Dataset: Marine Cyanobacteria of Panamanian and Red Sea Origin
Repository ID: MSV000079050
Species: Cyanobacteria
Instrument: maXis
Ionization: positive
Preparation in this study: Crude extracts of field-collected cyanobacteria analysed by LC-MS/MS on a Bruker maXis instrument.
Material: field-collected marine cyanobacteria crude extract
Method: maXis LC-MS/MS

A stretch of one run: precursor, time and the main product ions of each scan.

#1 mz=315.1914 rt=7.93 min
strong (>30%): 315.194 313.274
medium (5-30%): 290.342 163.076 137.130 112.994 95.089
weak (<5%): 313.127

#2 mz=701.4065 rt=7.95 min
strong (>30%): 701.410 497.306
medium (5-30%): 699.535 699.390 698.545 686.489 589.346 555.262 523.329 498.308 466.229 456.234 445.178 430.376 419.181 393.298 381.314 380.315 313.273 228.086 145.049 137.058

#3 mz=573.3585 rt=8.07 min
strong (>30%): 314.276 313.272 243.087
medium (5-30%): 573.353 570.458 556.365 556.243 555.353 474.232 412.313 411.309 394.338 367.276 254.073 239.233 182.158 177.984 173.080 153.124 141.007 127.036 99.043

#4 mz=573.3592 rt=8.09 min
strong (>30%): 313.273
medium (5-30%): 573.355 571.316 570.464 555.361 412.319 367.288 317.120 314.277 301.149 275.262 266.258 257.251 243.089 239.240 236.157 233.007 177.110 173.082 144.102 129.056 127.042

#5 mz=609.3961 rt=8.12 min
strong (>30%): 609.399 607.461 497.309 411.306 380.318 314.271 313.275
medium (5-30%): 552.364 498.307 451.304 443.080 429.328 412.312 387.278 357.113 239.233 173.081 163.073 97.027

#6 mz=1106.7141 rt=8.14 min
strong (>30%): 1106.716
medium (5-30%): 555.362
weak (<5%): 1104.601 1103.621 1102.586 1086.742 1085.742 1084.730 790.557 783.566 731.269 631.370 613.355 281.196

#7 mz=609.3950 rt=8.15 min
strong (>30%): 609.398 607.460 497.303 411.310 357.118 315.292 313.272 186.088 173.075 173.017
medium (5-30%): 607.413 607.303 606.835 568.653 498.288 457.307 449.728 341.278 243.077

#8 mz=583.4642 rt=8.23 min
strong (>30%): 583.468 408.346
medium (5-30%): 518.202 498.739 468.419 411.242 410.247 409.350 381.330 380.316 362.307 265.259 144.102 135.116 111.115 96.032
weak (<5%): 581.458 580.349 467.422 348.675 170.083 116.066

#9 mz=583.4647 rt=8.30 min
strong (>30%): 583.468 409.348 408.348 144.101
medium (5-30%): 581.306 480.102 467.419 436.707 433.927 426.354 410.349 409.285 380.324 334.309 297.234 282.276 265.250 157.107 149.136 145.081 116.071 107.098

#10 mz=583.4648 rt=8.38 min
strong (>30%): 583.465 408.345
medium (5-30%): 580.359 526.769 467.415 409.353 380.316 324.150 265.252 218.099 145.087 144.104 142.087 114.052
weak (<5%): 543.761 418.744 407.239 362.310 347.153 329.125 313.273 116.069

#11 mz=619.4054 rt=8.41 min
strong (>30%): 314.277 313.271
medium (5-30%): 616.493 615.507 570.454 520.253 475.319 468.045 457.218 444.344 437.321 315.290 312.081 290.208 269.077 265.252 248.176 233.955 116.075
weak (<5%): 617.492 331.280 257.243

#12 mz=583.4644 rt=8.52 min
strong (>30%): 583.467
medium (5-30%): 581.308 562.353 474.389 468.440 467.413 448.215 410.352 409.349 408.349 393.159 381.142 365.188 266.262 265.244 215.029 174.101 163.149 144.103 95.083

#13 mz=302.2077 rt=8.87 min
strong (>30%): 302.209
medium (5-30%): 190.083
weak (<5%): 263.279 177.139 133.100

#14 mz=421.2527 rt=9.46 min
strong (>30%): 421.257
medium (5-30%): 345.152 309.141 163.149 161.096 153.056
weak (<5%): 419.234

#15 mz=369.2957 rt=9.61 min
strong (>30%): 369.298
medium (5-30%): 367.329 367.212 332.192

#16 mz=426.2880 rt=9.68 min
strong (>30%): 426.288 423.271 391.738 351.144 336.319 325.269 183.119 138.094 105.070
medium (5-30%): 313.270

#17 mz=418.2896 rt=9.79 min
strong (>30%): 418.293 227.128 171.064 153.053 125.059
medium (5-30%): 416.285 361.231 341.267 339.249 335.215 309.138 228.131 154.060 136.054 135.045 97.064

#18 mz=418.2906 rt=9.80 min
strong (>30%): 418.291 227.128 171.066 153.054 125.060
medium (5-30%): 416.348 416.275 381.367 340.246 339.249 319.256 319.230 310.140 309.124 229.139 228.132 209.110 172.073 154.059 135.044 108.011 107.049

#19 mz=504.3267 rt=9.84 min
strong (>30%): 504.329
medium (5-30%): 502.311 445.314 444.310 392.200 363.665 351.186 332.185 254.141 249.104 237.135 236.127 216.101 208.130 197.083 190.122 189.052 181.123 179.032 175.047 163.114 133.066

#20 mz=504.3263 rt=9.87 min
strong (>30%): 504.330
medium (5-30%): 502.401 502.312 444.307 388.240 372.191 332.181 330.161 280.156 254.136 236.128 234.114 228.133 218.127 216.109 208.135 197.079 190.121 185.056 180.146 179.071 162.133

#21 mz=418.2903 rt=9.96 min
strong (>30%): 418.291
medium (5-30%): 416.278 321.243 265.187 261.183 218.135 153.053

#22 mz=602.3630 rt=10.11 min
strong (>30%): 602.366
medium (5-30%): 600.437 599.420 543.382 542.339 483.328 434.209 430.219 423.418 409.273 370.199 294.152 292.153 274.143 247.132 246.147 243.066 228.185 228.140 219.137 201.122 200.149

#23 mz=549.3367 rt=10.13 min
strong (>30%): 549.339
medium (5-30%): 547.354 546.401 546.369 490.320 489.317 438.219 437.210 378.197 377.192 323.183 322.164 276.163 258.149 217.125 190.131 179.070 173.139 171.113 161.060 145.103
weak (<5%): 207.062

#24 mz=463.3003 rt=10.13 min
strong (>30%): 463.302
medium (5-30%): 461.260 428.350 427.357 417.204 351.193 285.243 179.101 145.099
weak (<5%): 445.367 419.272 225.078

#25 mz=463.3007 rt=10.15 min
strong (>30%): 463.304
medium (5-30%): 445.369 409.352 351.176 273.257 185.132 179.065
weak (<5%): 461.359 441.236 389.112 352.955 271.838 243.087 155.107 107.086

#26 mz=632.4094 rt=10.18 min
strong (>30%): 632.412 575.355 572.383 523.254 463.229 348.144 269.101 205.088
medium (5-30%): 630.414 629.480 629.407 573.398 520.280 486.968 464.274 464.225 463.334 460.272 441.253 334.207 291.084 251.090

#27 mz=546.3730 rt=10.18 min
strong (>30%): 546.371 489.312 377.195 225.077 179.071
medium (5-30%): 437.209 378.237 378.193 355.209 339.669 326.095 325.084 276.156 265.070 258.147 257.008 226.080 207.065 197.097 161.059 151.073 121.061

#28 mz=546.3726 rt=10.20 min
strong (>30%): 546.376 489.318 437.215 377.193 243.087 225.075 207.064 161.059
medium (5-30%): 467.334 438.231 378.219 378.192 355.209 332.217 322.120 276.163 265.071 258.151 197.090 189.055 179.070 165.055

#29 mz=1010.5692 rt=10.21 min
strong (>30%): 1010.573 516.328
medium (5-30%): 1008.685 868.474 717.150 659.359 604.367 603.383 602.362 573.331 571.316 549.333 518.345 517.332 314.282 313.270 266.139 248.125 183.140 174.129

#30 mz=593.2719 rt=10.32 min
strong (>30%): 593.273 591.261 533.260
medium (5-30%): 591.350 535.276 535.244 534.264 532.247 531.234 505.324 505.208 503.205 490.241 475.249 462.234 460.224 446.186 322.165 313.274 281.134 263.132 251.142

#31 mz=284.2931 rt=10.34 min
strong (>30%): 284.293
medium (5-30%): 282.284 282.201 267.260 266.252 265.252 247.239 209.189 199.208 181.158 178.165 167.143 149.137 143.105 139.111 135.113 121.108 119.087 111.082 109.096 107.090 97.102

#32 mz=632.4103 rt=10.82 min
strong (>30%): 632.413 269.102 251.091 233.079 215.065 209.078 205.085 187.074
medium (5-30%): 630.406 629.413 575.356 520.303 467.384 463.226 460.274 459.277 381.227 325.172 252.099 223.100 177.094 97.030

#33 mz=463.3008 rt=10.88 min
strong (>30%): 463.304
medium (5-30%): 461.419 461.360 281.142 189.013 183.121 120.091
weak (<5%): 461.310 428.365 351.167 270.246 225.076 179.071

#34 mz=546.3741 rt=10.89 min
strong (>30%): 546.380 434.256 355.207 281.140 225.076 207.067 183.064 179.070 161.060
medium (5-30%): 544.365 489.320 467.339 437.215 377.194 325.088 258.129 245.103 197.082 189.055 185.080 167.068 110.059

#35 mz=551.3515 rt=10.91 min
strong (>30%): 551.355 549.340
medium (5-30%): 491.336 489.321 439.230 437.213 379.208 377.198 225.077 207.066 189.059 185.081 182.045 179.070 167.073 161.058 139.075
weak (<5%): 305.174 183.063 183.045 168.073 123.079

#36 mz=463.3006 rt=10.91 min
strong (>30%): 463.304
weak (<5%): 461.355 427.360 352.193 351.178 141.050

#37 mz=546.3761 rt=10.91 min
strong (>30%): 546.378 207.067 185.081 179.070
medium (5-30%): 544.359 543.382 489.317 467.340 437.200 434.255 357.224 355.206 281.138 245.101 225.074 189.059 186.092 183.065 167.073 161.060 139.074 119.049

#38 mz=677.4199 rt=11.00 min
strong (>30%): 677.427 675.316
medium (5-30%): 675.436 618.400 615.299 593.281 592.260 566.319 548.385 505.276 494.197 492.341 465.238 461.240 459.227 436.266 373.220 318.174 313.283 280.259 279.091 248.143

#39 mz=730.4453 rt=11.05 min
strong (>30%): 730.447 670.428
medium (5-30%): 672.437 671.427 611.411 610.403 560.322 500.292 365.161 361.212 346.164 328.150 319.170 318.177 311.106 307.174 306.169 300.154 282.148 260.160 256.167 254.155

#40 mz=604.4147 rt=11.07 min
strong (>30%): 548.272 547.268
medium (5-30%): 604.416 579.293 575.266 519.237 505.221 487.252 461.232 460.225 459.213 447.219 431.189
weak (<5%): 580.308 578.256 576.267 549.269 503.326 492.251 474.233 448.214 177.052

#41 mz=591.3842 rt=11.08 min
strong (>30%): 591.384
medium (5-30%): 589.401 588.521 575.504 480.265 479.252 421.255 405.196 367.140 359.123 355.063 311.294 285.004 264.177 261.219 249.116 223.079 219.128
weak (<5%): 313.267

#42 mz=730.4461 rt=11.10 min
strong (>30%): 730.448
medium (5-30%): 727.498 672.438 671.431 670.430 611.394 610.407 560.320 558.309 499.289 347.163 346.165 328.152 318.167 307.168 306.169 300.158 288.161 282.149 260.168 254.151 227.143

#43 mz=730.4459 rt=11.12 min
strong (>30%): 730.449
medium (5-30%): 673.440 672.437 670.427 618.321 610.405 570.482 560.319 558.307 364.170 346.165 328.157 318.168 306.168 301.156 300.160 288.159 279.156 276.158 254.155 242.152 153.055

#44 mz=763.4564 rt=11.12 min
strong (>30%): 763.460 761.614 761.492 760.491 500.394 474.376
medium (5-30%): 760.590 759.571 748.568 705.441 703.434 661.491 648.450 591.309 532.296 531.291 528.345 501.391 483.390 287.079 236.147 144.101

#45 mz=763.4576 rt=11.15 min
strong (>30%): 763.457 761.499 760.587 760.494 501.401 500.393 474.379 236.149
medium (5-30%): 761.592 759.570 748.577 703.437 643.417 592.324 591.308 531.290 510.338 482.378 323.111 305.099 237.148 144.100

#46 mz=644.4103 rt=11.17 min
strong (>30%): 644.413
medium (5-30%): 642.452 641.452 586.408 584.392 534.307 532.291 478.321 477.316 474.283 473.273 472.266 391.204 320.153 302.137 280.157 274.143 256.131 234.149 228.136 223.099
weak (<5%): 362.158

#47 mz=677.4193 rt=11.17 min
strong (>30%): 677.425
medium (5-30%): 675.458 674.459 618.424 618.407 617.396 565.297 505.275 393.150 313.270 279.086 205.083
weak (<5%): 619.401 539.422 507.296 478.313 404.251 251.102 243.069 207.100 194.125 146.114

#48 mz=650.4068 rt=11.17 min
strong (>30%): 650.412 647.430 223.098 205.087
medium (5-30%): 648.426 646.423 590.390 587.406 537.259 536.305 535.309 478.273 476.283 475.285 418.261 365.117 284.148 280.155 260.114 233.078 224.100 161.094

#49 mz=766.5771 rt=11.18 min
strong (>30%): 766.583 764.643 763.461 500.395 474.379 236.148
medium (5-30%): 764.463 762.479 748.577 703.450 661.502 511.342 501.396 483.388 482.382 475.388 456.365 423.276 390.248 305.095 259.101 237.154

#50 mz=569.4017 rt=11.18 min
strong (>30%): 327.143 253.071 181.050
medium (5-30%): 566.376 439.269 310.138 309.135 271.081 254.075 235.062 225.074 223.097 209.079 207.064 189.057 181.087 179.069 163.076 161.095 161.061 133.063 109.064

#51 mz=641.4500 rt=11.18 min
strong (>30%): 641.447 639.433 584.396 532.289 528.329 478.317 477.322 472.264 360.139 320.150 280.156 274.144 262.143 256.136 253.152 234.151 229.118 228.139
medium (5-30%): 365.191 292.158 278.137 250.147

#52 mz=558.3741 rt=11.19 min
strong (>30%): 558.378
medium (5-30%): 448.264 447.258 446.250 388.243 386.228 336.135 334.127 305.169 276.127 254.139 236.127 208.132 197.083 190.123 181.123 163.111 135.079
weak (<5%): 501.372 500.374 449.270 234.115

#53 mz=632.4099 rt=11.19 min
strong (>30%): 632.414
medium (5-30%): 630.461 577.469 570.426 568.427 477.316 417.288 320.189 320.150 313.271 302.219 293.176 284.148 266.134 249.127 248.128 206.127 205.123 172.125 161.131 149.136 133.103

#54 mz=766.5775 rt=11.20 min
strong (>30%): 766.583 764.638 763.456 501.397 500.393 474.378 236.152
medium (5-30%): 764.459 748.571 579.360 529.354 528.356 510.343 502.410 496.357 478.328 475.383 456.364 314.276 313.266 146.119 144.104

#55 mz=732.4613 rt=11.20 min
strong (>30%): 732.465 730.450
medium (5-30%): 672.446 671.432 670.430 612.428 560.417 558.304 330.173 324.186 313.278 301.160 290.166 288.162 282.150 260.164 258.155 242.161 236.149 233.154 205.128 137.060

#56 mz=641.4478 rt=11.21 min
strong (>30%): 641.450 639.440 586.412 584.409 580.422 579.412 532.284 478.322 477.321 472.268 320.145 298.164 287.171 281.157 280.157 278.139 260.127 256.132 234.152 223.092 216.134 201.162

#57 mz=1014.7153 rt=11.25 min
strong (>30%): 561.397 560.393 558.379
medium (5-30%): 565.362 564.361 563.355 562.398 559.380 500.371 478.322 477.318
weak (<5%): 1012.556 566.375 450.901 446.246 383.218 291.207 257.106 197.080 179.067 171.064 63.947

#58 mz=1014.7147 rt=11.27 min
strong (>30%): 561.396 560.392
medium (5-30%): 564.365 563.355 559.381 558.377 478.323 477.319
weak (<5%): 565.367 562.404 504.328 501.375 500.368 498.362 479.324 448.265 254.136 236.128 234.106 216.098 171.067 153.052

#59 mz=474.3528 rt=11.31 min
strong (>30%): 474.355 153.055
medium (5-30%): 472.340 417.294 362.236 172.066 171.065 125.062
weak (<5%): 472.452 418.310 395.314 366.214 365.200 283.199 279.841 253.069 236.129 234.115 206.114 154.058 135.046 107.050

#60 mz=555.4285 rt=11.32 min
strong (>30%): 366.264 254.138 252.124 236.127 190.121 163.110
medium (5-30%): 553.277 500.370 392.292 391.281 388.239 335.194 303.156 274.107 237.130 234.114 216.102 208.133 207.098 162.130 148.108 147.120

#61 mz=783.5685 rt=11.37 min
strong (>30%): 413.266 393.297
medium (5-30%): 414.268 394.301 392.285 391.284
weak (<5%): 768.210 621.404 605.459 415.276 396.309 395.303 393.908 393.841 393.125 313.274 302.144 301.144 281.170 189.022 184.079 171.001

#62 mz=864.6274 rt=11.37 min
strong (>30%): 477.319 475.358 474.356
medium (5-30%): 479.338 478.320 473.341 413.264 362.230
weak (<5%): 860.534 545.299 495.297 478.217 476.360 472.334 414.267 411.270 367.216 365.198 314.287 297.186 171.061 149.025

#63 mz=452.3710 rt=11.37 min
strong (>30%): 413.266 210.112
medium (5-30%): 414.269 395.404 228.123 211.114 208.095 155.107 153.057 150.091 136.111
weak (<5%): 435.228 413.346 301.133 293.860 258.771 229.127 171.066 167.073 162.095 137.095 99.041
